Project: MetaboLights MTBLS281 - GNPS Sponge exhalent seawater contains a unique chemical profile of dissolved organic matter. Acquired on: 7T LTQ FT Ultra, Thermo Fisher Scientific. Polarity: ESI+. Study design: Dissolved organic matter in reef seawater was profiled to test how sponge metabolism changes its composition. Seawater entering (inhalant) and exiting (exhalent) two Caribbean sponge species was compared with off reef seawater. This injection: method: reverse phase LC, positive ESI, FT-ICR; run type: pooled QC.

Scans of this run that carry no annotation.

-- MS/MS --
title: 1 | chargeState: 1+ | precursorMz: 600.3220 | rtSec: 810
# mz | RelativeIntensity
261.2134 | 11
367.1143 | 11
391.1389 | 16
419.2448 | 7
428.9489 | 6
456.3906 | 11
477.0267 | 22
511.3076 | 11
526.3204 | 9
529.1965 | 6
530.8960 | 16
537.8911 | 11
539.9146 | 8
540.4176 | 8
541.1849 | 13
546.8695 | 7
564.4976 | 18
565.2537 | 100
578.9380 | 28
582.0840 | 67
582.6248 | 12
583.1520 | 48

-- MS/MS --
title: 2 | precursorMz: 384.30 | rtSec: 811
# mz | RelativeIntensity
214.1836 | 6
218.9099 | 4
240.7822 | 6
257.0218 | 5
271.3338 | 4
284.3259 | 9
286.2315 | 6
300.0500 | 4
321.1288 | 9
324.0200 | 15
330.0642 | 5
336.3537 | 10
338.1502 | 8
339.0762 | 25
340.2726 | 13
341.3167 | 4
348.3761 | 38
349.1295 | 20
366.0249 | 74
367.0911 | 100

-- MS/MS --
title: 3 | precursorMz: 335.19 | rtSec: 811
# mz | RelativeIntensity
261.2233 | 4
262.2678 | 6
270.9819 | 5
273.0970 | 7
289.1755 | 16
291.2277 | 8
299.3181 | 13
317.0477 | 100
318.1000 | 6

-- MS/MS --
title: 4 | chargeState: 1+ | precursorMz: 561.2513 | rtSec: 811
# mz | RelativeIntensity
202.1458 | 8
255.2441 | 8
344.9876 | 7
348.0602 | 10
385.0487 | 9
430.3193 | 8
433.2572 | 42
473.2857 | 18
476.4452 | 7
481.3130 | 8
483.1389 | 10
502.4340 | 11
508.7257 | 12
518.1224 | 30
526.2917 | 22
527.0728 | 14
534.3042 | 7
534.9987 | 9
543.4034 | 46
544.2532 | 100
545.0529 | 54
553.0297 | 8

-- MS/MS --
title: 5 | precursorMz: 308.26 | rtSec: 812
# mz | RelativeIntensity
115.9473 | 72
137.1256 | 5
141.1330 | 5
177.0789 | 5
183.9975 | 100
220.1967 | 5
222.2357 | 12
222.9725 | 4
240.1706 | 17
244.1938 | 11
245.1096 | 9
246.0654 | 6
250.1590 | 10
250.8561 | 8
262.1404 | 12
263.1393 | 50
266.2795 | 15
272.0299 | 8
273.2263 | 15
276.2254 | 7
290.0959 | 91
291.0721 | 43

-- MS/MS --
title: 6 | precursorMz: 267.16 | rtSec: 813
# mz | RelativeIntensity
203.1343 | 4
207.1241 | 11
209.2069 | 4
221.1621 | 12
225.0256 | 8
249.1889 | 100

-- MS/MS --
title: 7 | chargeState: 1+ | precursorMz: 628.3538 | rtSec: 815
# mz | RelativeIntensity
216.9948 | 9
305.0373 | 17
314.9050 | 8
373.2647 | 9
384.1167 | 7
433.2011 | 27
477.1756 | 15
481.5698 | 6
503.1659 | 11
515.1529 | 16
548.0966 | 19
560.8030 | 12
565.3434 | 100
574.3422 | 6
580.1887 | 19
583.9275 | 24
592.0459 | 18
601.4773 | 7
610.1697 | 51
610.8657 | 7
611.4885 | 21
618.7610 | 9

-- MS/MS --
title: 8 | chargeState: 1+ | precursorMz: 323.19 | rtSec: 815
# mz | RelativeIntensity
202.1754 | 6
219.0938 | 6
235.1688 | 35
237.1144 | 4
251.1338 | 9
261.0770 | 5
277.0817 | 12
277.9218 | 6
279.0140 | 17
287.1579 | 7
291.1564 | 5
305.0252 | 100
306.0139 | 9

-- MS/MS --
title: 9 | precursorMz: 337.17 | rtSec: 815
# mz | RelativeIntensity
291.1268 | 10
292.1951 | 6
294.2911 | 7
296.0852 | 7
301.1168 | 21
319.0962 | 100
320.0878 | 7

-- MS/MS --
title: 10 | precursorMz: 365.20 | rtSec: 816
# mz | RelativeIntensity
230.2116 | 15
231.1341 | 44
232.1752 | 18
239.2191 | 5
245.2806 | 5
291.2011 | 5
301.2362 | 7
305.1383 | 6
319.1618 | 13
320.2748 | 13
328.3619 | 4
329.0695 | 22
346.1714 | 16
347.0664 | 100
348.0185 | 16
355.9154 | 4

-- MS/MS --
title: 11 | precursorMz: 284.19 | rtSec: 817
# mz | RelativeIntensity
239.0673 | 100
266.2187 | 14
267.0662 | 11

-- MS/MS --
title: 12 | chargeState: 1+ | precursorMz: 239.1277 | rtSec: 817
# mz | RelativeIntensity
137.0399 | 10
153.0591 | 8
161.1478 | 5
179.0509 | 13
181.1861 | 6
193.0134 | 7
196.9987 | 16
202.9753 | 5
210.9677 | 5
221.0444 | 100

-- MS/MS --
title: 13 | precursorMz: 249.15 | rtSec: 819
# mz | RelativeIntensity
121.0896 | 4
185.0144 | 5
187.1786 | 5
189.0531 | 18
191.0538 | 6
193.1538 | 5
195.2038 | 5
203.0914 | 23
213.1506 | 5
219.2009 | 4
221.1284 | 10
231.0166 | 100

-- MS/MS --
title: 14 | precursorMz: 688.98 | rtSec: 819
# mz | RelativeIntensity
311.0728 | 11
321.1422 | 11
436.4463 | 10
483.2157 | 12
560.3627 | 23
561.2368 | 23
585.0679 | 14
597.1971 | 9
610.5831 | 10
624.9494 | 12
627.4796 | 12
643.0712 | 8
643.6644 | 22
644.4510 | 9
647.3398 | 18
652.2152 | 17
653.0226 | 15
654.3240 | 11
659.4714 | 11
670.3387 | 32
671.0183 | 100
672.1414 | 12

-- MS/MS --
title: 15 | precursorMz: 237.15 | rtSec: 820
# mz | RelativeIntensity
131.1087 | 4
135.1375 | 7
159.0618 | 53
173.0439 | 9
177.1747 | 36
178.0626 | 7
181.1277 | 25
191.0523 | 20
192.2345 | 7
193.1494 | 8
195.1017 | 7
209.2166 | 6
219.1030 | 100

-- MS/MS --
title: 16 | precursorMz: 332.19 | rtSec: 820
# mz | RelativeIntensity
131.9783 | 4
181.0308 | 10
207.9136 | 9
232.0511 | 5
248.2898 | 6
269.2159 | 12
272.2206 | 7
286.2608 | 22
287.2729 | 9
288.1219 | 21
291.0555 | 6
296.0585 | 30
297.1174 | 9
304.0604 | 12
307.0311 | 7
314.1710 | 100
314.9707 | 38

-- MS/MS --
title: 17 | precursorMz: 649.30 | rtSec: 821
# mz | RelativeIntensity
192.2348 | 10
238.0598 | 12
381.3558 | 24
491.7254 | 12
499.0597 | 12
503.4226 | 43
517.1616 | 17
521.3292 | 25
535.1212 | 27
548.8667 | 20
561.1837 | 69
582.0941 | 16
586.5139 | 17
601.3257 | 15
605.3862 | 15
606.0944 | 12
607.3103 | 12
611.0798 | 11
613.1420 | 13
617.0627 | 14
621.2378 | 13
631.1987 | 100

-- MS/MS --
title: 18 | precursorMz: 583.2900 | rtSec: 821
# mz | RelativeIntensity
261.3144 | 5
349.2232 | 15
433.2313 | 14
470.9892 | 5
495.0656 | 11
501.5897 | 5
529.1514 | 8
530.2059 | 7
537.0372 | 9
538.3621 | 5
539.2229 | 17
547.2658 | 17
548.2526 | 6
553.3495 | 5
564.5350 | 11
565.1178 | 100
566.0172 | 28
567.1699 | 5

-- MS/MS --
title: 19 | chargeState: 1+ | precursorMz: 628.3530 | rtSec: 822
# mz | RelativeIntensity
271.0619 | 29
278.2723 | 33
305.1806 | 42
348.9982 | 18
390.3319 | 13
402.4158 | 14
411.4208 | 59
466.2310 | 13
474.1929 | 8
478.1690 | 23
499.3782 | 23
565.4048 | 51
566.4204 | 34
567.1705 | 62
575.1743 | 11
583.2562 | 17
584.5359 | 7
587.1974 | 7
592.9901 | 30
610.6138 | 46
611.1757 | 100
612.0616 | 25

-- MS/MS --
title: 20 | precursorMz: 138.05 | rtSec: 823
# mz | RelativeIntensity
95.9464 | 38
109.9254 | 100
117.0000 | 6
120.0406 | 69
120.9800 | 62

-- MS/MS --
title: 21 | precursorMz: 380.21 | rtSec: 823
# mz | RelativeIntensity
185.1003 | 6
190.2284 | 4
203.0852 | 8
221.0710 | 5
264.1000 | 7
276.2563 | 72
278.1504 | 5
288.9930 | 4
293.9680 | 6
295.0861 | 5
335.1053 | 24
336.2014 | 11
337.1184 | 5
338.1829 | 11
344.9172 | 20
352.3455 | 6
362.1204 | 100
363.0863 | 59

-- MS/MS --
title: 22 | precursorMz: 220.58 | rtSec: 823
# mz | RelativeIntensity
115.9878 | 4
132.1467 | 4
133.8973 | 5
135.9090 | 5
155.8938 | 5
160.9459 | 15
161.8717 | 4
164.1475 | 4
168.1553 | 9
174.1471 | 15
175.0763 | 37
175.9847 | 5
177.1270 | 25
177.9883 | 16
179.1632 | 12
191.9112 | 16
193.2096 | 28
202.0055 | 100
203.0524 | 71
205.9333 | 7

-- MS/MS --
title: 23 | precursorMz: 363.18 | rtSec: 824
# mz | RelativeIntensity
222.9270 | 4
230.2854 | 8
235.1228 | 11
289.1618 | 7
299.1591 | 9
303.3528 | 10
305.0085 | 6
317.0019 | 23
318.3841 | 9
319.0635 | 10
320.2640 | 4
327.0610 | 21
335.1005 | 6
344.2307 | 11
345.0484 | 100
346.0691 | 15

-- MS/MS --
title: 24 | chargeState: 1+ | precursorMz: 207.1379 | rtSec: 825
# mz | RelativeIntensity
123.0130 | 21
146.9141 | 8
149.0777 | 7
150.8386 | 7
161.0730 | 9
165.0403 | 20
171.0229 | 22
189.1379 | 100

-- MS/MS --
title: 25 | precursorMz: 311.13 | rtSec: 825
# mz | RelativeIntensity
92.9553 | 5
223.1256 | 8
265.0589 | 22
266.0968 | 8
275.0287 | 5
283.1926 | 6
293.0843 | 100
294.3127 | 4

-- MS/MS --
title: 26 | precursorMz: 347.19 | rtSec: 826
# mz | RelativeIntensity
143.0803 | 4
174.2111 | 28
205.1592 | 11
214.0704 | 29
239.1381 | 7
283.2723 | 4
287.2635 | 7
296.9842 | 6
311.0057 | 6
315.9997 | 8
319.1099 | 6
329.0231 | 100
329.9031 | 6

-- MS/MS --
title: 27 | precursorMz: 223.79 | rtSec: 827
# mz | RelativeIntensity
117.0888 | 4
139.0538 | 24
150.0902 | 5
153.1915 | 5
163.1675 | 16
165.1042 | 11
177.1252 | 23
178.0301 | 19
181.2154 | 6
183.0125 | 6
191.8449 | 4
195.1795 | 33
204.1987 | 4
205.0338 | 100
206.1334 | 34

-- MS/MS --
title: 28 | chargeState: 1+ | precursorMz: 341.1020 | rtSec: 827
# mz | RelativeIntensity
217.0939 | 8
221.1048 | 8
234.8407 | 7
239.1042 | 15
243.0500 | 21
249.2030 | 12
253.2374 | 10
259.1357 | 10
261.0110 | 87
269.1601 | 8
277.0902 | 10
281.1485 | 29
287.0640 | 6
295.1294 | 28
296.1364 | 7
297.1093 | 10
305.0854 | 19
309.1761 | 6
311.2193 | 9
322.2719 | 13
323.1165 | 100
324.0063 | 14

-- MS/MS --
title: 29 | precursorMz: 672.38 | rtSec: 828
# mz | RelativeIntensity
349.1756 | 12
359.3393 | 9
433.0444 | 5
477.2947 | 34
490.1948 | 8
498.9646 | 20
504.3101 | 15
521.1763 | 16
608.8383 | 100
609.4838 | 41
619.0342 | 9
626.3335 | 7
626.8703 | 7
627.4229 | 10
628.8507 | 20
635.4258 | 11
636.1480 | 14
654.0831 | 62
654.7648 | 32
655.6331 | 17
657.3165 | 23

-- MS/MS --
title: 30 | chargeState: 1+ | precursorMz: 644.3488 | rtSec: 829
# mz | RelativeIntensity
322.8846 | 35
324.9533 | 5
366.9241 | 6
411.1769 | 7
415.2792 | 5
425.0150 | 6
465.5697 | 9
511.1405 | 6
521.2922 | 13
541.1649 | 5
570.1642 | 8
573.2002 | 8
583.3314 | 15
589.9222 | 5
600.3804 | 8
601.3182 | 11
608.2411 | 6
609.1804 | 62
625.3715 | 5
626.0808 | 73
627.0749 | 100
627.8348 | 18

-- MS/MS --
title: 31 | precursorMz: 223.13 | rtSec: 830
# mz | RelativeIntensity
125.0035 | 15
131.0140 | 6
138.9813 | 65
144.8980 | 5
159.1337 | 12
163.0604 | 20
164.9122 | 26
167.1830 | 8
177.0634 | 18
178.0822 | 8
179.1451 | 5
181.1943 | 9
187.1864 | 15
193.0649 | 5
205.0273 | 100
206.1659 | 13

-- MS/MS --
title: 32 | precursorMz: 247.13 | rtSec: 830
# mz | RelativeIntensity
147.0020 | 5
177.0091 | 10
183.1025 | 7
189.0580 | 100
191.0093 | 21
200.9864 | 20
219.1992 | 5
229.0818 | 54
232.1305 | 5

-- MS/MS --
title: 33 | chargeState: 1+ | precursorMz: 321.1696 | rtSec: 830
# mz | RelativeIntensity
230.9613 | 4
261.8593 | 7
266.9828 | 4
279.2381 | 12
285.1551 | 20
291.1551 | 5
293.2733 | 8
303.0477 | 100

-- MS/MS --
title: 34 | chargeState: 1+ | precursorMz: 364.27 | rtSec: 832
# mz | RelativeIntensity
156.0487 | 7
201.2311 | 7
230.1010 | 100
231.1360 | 31
245.1182 | 5
319.0885 | 8
328.1825 | 7
329.0371 | 5
346.2170 | 24
347.0635 | 24

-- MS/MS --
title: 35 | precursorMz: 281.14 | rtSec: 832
# mz | RelativeIntensity
140.9321 | 4
179.0001 | 9
210.0973 | 6
221.0931 | 7
223.2312 | 8
235.2198 | 18
239.1488 | 6
245.0790 | 11
263.0430 | 100
264.0452 | 10

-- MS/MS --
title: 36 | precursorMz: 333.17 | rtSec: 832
# mz | RelativeIntensity
198.8139 | 4
236.0371 | 5
248.9164 | 6
252.9221 | 6
255.1676 | 4
266.1374 | 4
269.0439 | 10
277.1068 | 6
279.0407 | 12
287.1073 | 23
296.8702 | 7
301.2172 | 6
315.1740 | 100

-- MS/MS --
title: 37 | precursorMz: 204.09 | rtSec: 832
# mz | RelativeIntensity
125.1127 | 5
125.8948 | 68
128.8959 | 4
143.9144 | 4
147.8989 | 10
158.1596 | 12
160.0539 | 17
161.9561 | 21
167.9913 | 43
172.1803 | 11
175.9606 | 6
185.9583 | 100

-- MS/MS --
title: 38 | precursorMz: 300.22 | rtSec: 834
# mz | RelativeIntensity
191.9494 | 5
226.2618 | 21
228.2570 | 5
229.0925 | 9
240.2013 | 100
241.2011 | 11
242.1897 | 13
243.2573 | 7
250.1794 | 5
254.2826 | 11
255.2746 | 22
256.1933 | 9
264.0756 | 7
265.1044 | 11
268.1405 | 8
269.1094 | 14
271.0546 | 12
280.0967 | 11
282.1506 | 67
283.1108 | 51

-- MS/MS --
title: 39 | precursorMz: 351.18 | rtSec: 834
# mz | RelativeIntensity
222.9769 | 7
265.1529 | 7
276.2822 | 4
287.1464 | 11
297.1250 | 10
301.1058 | 5
305.1986 | 23
306.2652 | 18
307.2024 | 22
315.1329 | 18
329.1408 | 5
333.1277 | 100
334.0449 | 13

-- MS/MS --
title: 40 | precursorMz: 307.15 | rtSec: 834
# mz | RelativeIntensity
154.0247 | 6
191.0675 | 5
219.1731 | 8
233.1196 | 6
245.2416 | 7
247.0999 | 14
259.2368 | 6
261.1154 | 16
264.3112 | 4
265.2128 | 7
270.8290 | 17
275.1147 | 4
277.1791 | 5
288.2431 | 5
289.1375 | 100
290.1027 | 8

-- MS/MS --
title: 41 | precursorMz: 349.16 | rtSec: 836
# mz | RelativeIntensity
233.2681 | 4
285.0412 | 8
289.0975 | 10
295.2556 | 5
299.2280 | 7
302.3531 | 4
303.1309 | 11
304.0865 | 9
313.2068 | 21
331.1599 | 100
332.0415 | 5

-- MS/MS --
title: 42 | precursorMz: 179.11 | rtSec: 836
# mz | RelativeIntensity
95.1123 | 5
118.9749 | 22
133.0526 | 7
137.0076 | 100
151.1539 | 14
161.0507 | 56
164.1110 | 5

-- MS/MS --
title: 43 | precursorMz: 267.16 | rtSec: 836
# mz | RelativeIntensity
137.0264 | 10
177.1307 | 4
187.0205 | 5
197.1586 | 5
199.0150 | 4
207.1466 | 9
221.1982 | 12
231.0030 | 23
249.0677 | 100
250.1948 | 5

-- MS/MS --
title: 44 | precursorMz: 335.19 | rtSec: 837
# mz | RelativeIntensity
147.0869 | 6
249.2125 | 4
257.1401 | 4
271.0627 | 7
279.0616 | 8
289.2175 | 11
299.2572 | 11
303.1362 | 9
304.9707 | 4
307.1197 | 11
317.0007 | 100
318.1375 | 4

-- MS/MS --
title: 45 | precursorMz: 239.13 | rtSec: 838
# mz | RelativeIntensity
125.0084 | 4
152.9998 | 6
179.1934 | 13
193.1579 | 9
197.0234 | 10
203.1532 | 9
211.1543 | 9
221.0416 | 100

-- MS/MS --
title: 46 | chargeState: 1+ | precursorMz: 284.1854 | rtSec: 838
# mz | RelativeIntensity
210.2122 | 4
220.9002 | 6
224.1385 | 4
239.0723 | 100
241.1338 | 6
242.1666 | 6
266.0994 | 27
266.9519 | 22

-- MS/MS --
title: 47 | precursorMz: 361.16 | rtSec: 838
# mz | RelativeIntensity
146.9522 | 5
177.0928 | 5
217.0779 | 5
238.9004 | 7
264.8862 | 6
281.1454 | 4
287.0823 | 10
297.2845 | 11
299.2660 | 6
301.2522 | 21
302.1901 | 6
315.1799 | 35
318.0913 | 8
319.2158 | 21
325.2289 | 26
329.0229 | 7
330.3854 | 4
333.3292 | 5
343.0768 | 100
344.0333 | 15

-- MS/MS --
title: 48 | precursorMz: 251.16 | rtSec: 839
# mz | RelativeIntensity
152.9868 | 4
189.0105 | 4
205.0049 | 11
207.0731 | 4
209.2456 | 5
215.1335 | 8
232.2437 | 5
233.0848 | 100

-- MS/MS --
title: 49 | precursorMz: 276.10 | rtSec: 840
# mz | RelativeIntensity
174.0882 | 7
190.8742 | 4
217.8950 | 5
227.0595 | 7
230.2450 | 13
240.0023 | 5
257.1543 | 6
258.0525 | 100
259.2085 | 17

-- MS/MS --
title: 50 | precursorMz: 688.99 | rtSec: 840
# mz | RelativeIntensity
311.2245 | 26
360.3085 | 11
393.2490 | 23
419.4172 | 13
464.3719 | 11
477.0157 | 28
477.5826 | 16
490.0362 | 8
499.3358 | 36
527.9847 | 9
572.9533 | 12
608.2339 | 10
609.5027 | 13
616.9022 | 19
620.4440 | 9
644.8276 | 25
652.6119 | 8
653.4417 | 65
659.4791 | 10
670.2118 | 40
671.0349 | 100
680.2948 | 18

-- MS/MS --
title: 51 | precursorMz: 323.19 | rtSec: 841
# mz | RelativeIntensity
191.2283 | 5
200.8111 | 7
235.2358 | 10
261.0855 | 7
263.1347 | 12
269.0797 | 15
276.9943 | 13
278.2650 | 7
287.0099 | 16
301.8313 | 6
305.2004 | 100
306.0519 | 5

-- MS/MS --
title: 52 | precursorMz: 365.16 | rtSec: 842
# mz | RelativeIntensity
175.1747 | 4
243.0727 | 5
283.0008 | 5
301.0439 | 12
307.3713 | 5
319.1985 | 15
320.2011 | 16
324.2656 | 6
328.1742 | 6
329.1570 | 19
346.2679 | 12
347.0605 | 100
347.9794 | 8
365.1597 | 9

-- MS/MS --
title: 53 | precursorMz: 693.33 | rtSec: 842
# mz | RelativeIntensity
198.9203 | 33
340.6506 | 48
345.3128 | 57
348.9270 | 38
419.2096 | 57
425.2777 | 28
455.3145 | 36
463.2575 | 29
473.3704 | 35
477.1837 | 42
512.9861 | 27
552.0558 | 53
565.4460 | 71
567.0941 | 86
600.1415 | 32
633.1132 | 34
647.6180 | 27
649.2422 | 100
650.2795 | 40
657.6016 | 60
665.1745 | 28
675.0931 | 94

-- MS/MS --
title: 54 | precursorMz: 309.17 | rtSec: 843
# mz | RelativeIntensity
234.9525 | 7
239.0802 | 4
247.2996 | 7
249.1784 | 7
255.1745 | 5
263.1869 | 21
264.1071 | 7
273.1290 | 22
277.0778 | 5
281.2058 | 7
291.1912 | 100
291.9313 | 4

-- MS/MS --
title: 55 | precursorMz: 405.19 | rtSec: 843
# mz | RelativeIntensity
230.9928 | 7
293.2842 | 5
317.1155 | 5
344.9827 | 6
359.2514 | 15
369.0713 | 16
387.0748 | 100
387.9932 | 21
396.1627 | 6

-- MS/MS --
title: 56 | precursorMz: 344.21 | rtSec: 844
# mz | RelativeIntensity
147.9987 | 5
181.8274 | 9
284.1990 | 100
298.2033 | 19
299.1811 | 4
326.2117 | 10
327.0308 | 8

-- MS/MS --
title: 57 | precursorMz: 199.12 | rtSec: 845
# mz | RelativeIntensity
78.9878 | 5
81.0034 | 6
93.0260 | 8
94.9214 | 7
106.9811 | 17
110.8437 | 6
123.0257 | 12
139.1381 | 7
140.0485 | 9
147.0169 | 10
149.0429 | 100
153.1608 | 12
157.1766 | 10
157.9613 | 13
163.1735 | 7
171.1698 | 6
179.1083 | 4
180.9466 | 47
182.1667 | 5

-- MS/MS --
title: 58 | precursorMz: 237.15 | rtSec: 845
# mz | RelativeIntensity
105.0770 | 6
123.0666 | 5
137.0309 | 6
139.1149 | 4
148.9480 | 11
159.1236 | 12
163.0584 | 10
165.0980 | 5
173.0523 | 5
177.1700 | 26
179.0708 | 9
181.1529 | 4
183.1020 | 6
192.0800 | 5
192.9551 | 10
195.1738 | 7
201.2122 | 7
205.1510 | 12
219.1600 | 100

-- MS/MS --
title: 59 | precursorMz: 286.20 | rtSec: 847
# mz | RelativeIntensity
127.8333 | 10
153.0732 | 12
174.0303 | 6
176.0794 | 6
195.9200 | 6
199.2271 | 12
201.9954 | 10
226.0901 | 33
229.9373 | 21
240.1281 | 36
241.1493 | 61
241.9314 | 14
243.2295 | 11
243.9940 | 21
250.0039 | 8
267.1125 | 6
268.0192 | 100
268.9047 | 46

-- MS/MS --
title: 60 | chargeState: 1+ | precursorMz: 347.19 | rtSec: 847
# mz | RelativeIntensity
209.2507 | 5
253.1209 | 4
260.9170 | 7
287.1955 | 10
301.0151 | 9
302.2878 | 6
303.1021 | 5
311.1812 | 24
315.1966 | 5
328.9843 | 100
